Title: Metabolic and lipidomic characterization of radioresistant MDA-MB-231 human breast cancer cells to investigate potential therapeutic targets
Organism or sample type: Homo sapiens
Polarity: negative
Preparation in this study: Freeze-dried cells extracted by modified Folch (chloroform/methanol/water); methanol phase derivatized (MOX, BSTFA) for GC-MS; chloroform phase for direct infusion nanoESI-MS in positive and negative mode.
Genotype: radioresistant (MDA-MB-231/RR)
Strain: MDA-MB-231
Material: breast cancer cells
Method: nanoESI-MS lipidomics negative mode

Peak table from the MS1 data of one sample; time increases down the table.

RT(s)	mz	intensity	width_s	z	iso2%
13	1095.6	1.6e3	2	-	-
13	618.2	3.5e3	10	-	-
13	888.6	3.4e3	3	-	-
13	558.3	3.2e3	1	-	-
13	552.2	3.1e3	3	-	-
13	640.1	3.1e3	5	-	-
13	1063.1	3.0e3	13	-	-
13	746.7	2.9e3	6	-	-
13	744.7	2.3e3	6	-	-
13	792.4	2.3e3	8	-	-
13	773.6	2.3e3	5	-	-
13	772.5	2.0e3	2	-	-
13	1055.4	1.9e3	3	-	-
13	838.5	1.9e3	1	-	-
13	872.6	1.8e3	1	-	-
13	658.8	1.8e3	3	-	-
13	524.3	1.7e3	2	-	-
13	1035.9	1.6e3	1	-	-
13	781.2	1.5e3	2	-	-
13	636.7	1.5e3	2	-	-
13	631.2	2.9e3	3	-	-
13	867.4	2.5e3	3	-	-
13	1091.7	2.1e3	2	-	-
13	814.0	1.9e3	1	-	-
13	1070.8	1.7e3	2	-	-
13	772.1	1.6e3	1	-	-
13	659.9	1.4e3	1	-	-
13	635.0	2.7e3	12	-	-
13	844.5	2.4e3	2	-	-
13	648.1	2.4e3	9	-	-
13	776.1	2.2e3	2	-	-
13	654.8	2.2e3	3	-	-
13	628.4	2.1e3	3	-	-
13	623.3	2.1e3	2	-	-
13	708.4	1.9e3	1	-	-
13	572.2	1.8e3	2	-	-
13	570.0	1.8e3	1	-	-
13	574.0	1.7e3	2	-	-
13	1039.7	3.0e3	7	1	-
13	830.7	2.8e3	19	-	-
